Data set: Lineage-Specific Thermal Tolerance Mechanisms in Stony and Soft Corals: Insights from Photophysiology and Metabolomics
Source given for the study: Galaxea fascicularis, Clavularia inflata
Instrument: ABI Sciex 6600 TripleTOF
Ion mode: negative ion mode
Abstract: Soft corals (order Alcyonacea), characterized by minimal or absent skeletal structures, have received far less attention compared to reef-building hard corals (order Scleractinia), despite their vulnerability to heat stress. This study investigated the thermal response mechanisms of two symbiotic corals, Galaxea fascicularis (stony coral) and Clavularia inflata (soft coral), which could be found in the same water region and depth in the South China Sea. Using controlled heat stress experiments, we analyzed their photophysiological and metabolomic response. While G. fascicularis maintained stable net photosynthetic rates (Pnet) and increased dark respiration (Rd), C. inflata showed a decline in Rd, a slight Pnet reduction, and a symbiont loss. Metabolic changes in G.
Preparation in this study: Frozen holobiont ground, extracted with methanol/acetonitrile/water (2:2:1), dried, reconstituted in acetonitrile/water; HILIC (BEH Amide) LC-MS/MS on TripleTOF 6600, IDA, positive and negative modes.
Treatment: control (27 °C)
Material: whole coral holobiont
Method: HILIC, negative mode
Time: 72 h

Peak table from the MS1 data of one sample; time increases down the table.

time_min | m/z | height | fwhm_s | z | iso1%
9.74 | 292.8909 | 1.1e4 | 11 | - | -
9.74 | 166.9833 | 4.7e3 | 64 | - | -
9.74 | 196.9937 | 3.6e3 | 14 | - | -
9.75 | 194.9058 | 2.3e4 | 129 | - | -
9.75 | 560.8742 | 3.7e3 | 28 | - | -
9.79 | 208.9342 | 2.9e3 | 12 | - | -
9.79 | 286.9122 | 2.4e3 | 12 | - | -
9.83 | 195.9056 | 3.8e3 | 121 | - | -
9.88 | 396.8655 | 3.8e3 | 19 | 1 | 23
9.88 | 338.8966 | 3.0e3 | 20 | - | -
9.91 | 396.8627 | 3.6e3 | 5 | - | -
9.93 | 336.8983 | 1.8e4 | 23 | - | -
9.94 | 339.9241 | 6.5e3 | 6 | - | -
9.96 | 335.9019 | 3.9e3 | 20 | - | -
9.98 | 300.9711 | 3.0e3 | 5 | - | -
10.01 | 272.8830 | 9.4e3 | 70 | - | -
10.07 | 358.8799 | 4.2e3 | 17 | - | -
10.08 | 440.8715 | 4.0e3 | 20 | - | -
10.10 | 338.9307 | 2.6e3 | 5 | - | -
10.16 | 316.8877 | 2.4e3 | 6 | - | -
10.20 | 134.8648 | 2.3e3 | 21 | - | -
10.29 | 257.9251 | 4.6e3 | 44 | - | -
10.31 | 339.9268 | 1.5e4 | 50 | 1 | 21
10.31 | 380.9048 | 4.1e3 | 32 | - | -
10.31 | 357.9370 | 2.9e3 | 17 | - | -
10.31 | 280.9027 | 2.8e3 | 20 | - | -
10.39 | 300.9687 | 3.5e3 | 42 | - | -
10.39 | 259.9212 | 3.1e3 | 27 | - | -
10.40 | 258.9211 | 1.7e4 | 57 | - | -
10.40 | 338.9300 | 3.4e3 | 19 | - | -
10.42 | 343.8984 | 3.4e3 | 17 | - | -
10.42 | 260.9188 | 2.4e3 | 15 | - | -
10.46 | 249.7577 | 4.9e3 | 13 | - | -
10.50 | 60.9933 | 1.4e4 | 59 | - | -
10.69 | 249.7585 | 4.4e3 | 14 | - | -
10.69 | 249.7272 | 3.9e3 | 13 | - | -
10.74 | 188.9389 | 2.3e3 | 20 | - | -
10.85 | 96.9603 | 2.8e3 | 1 | - | -
10.85 | 257.9235 | 2.6e3 | 2 | - | -
10.93 | 249.7586 | 3.0e3 | 4 | - | -
11.12 | 316.8902 | 5.1e3 | 5 | - | -
11.21 | 223.0280 | 3.1e3 | 31 | - | -
11.24 | 249.7591 | 4.0e3 | 3 | - | -
11.53 | 350.1273 | 2.6e3 | 4 | - | -
11.76 | 281.2483 | 2.8e3 | 11 | - | -
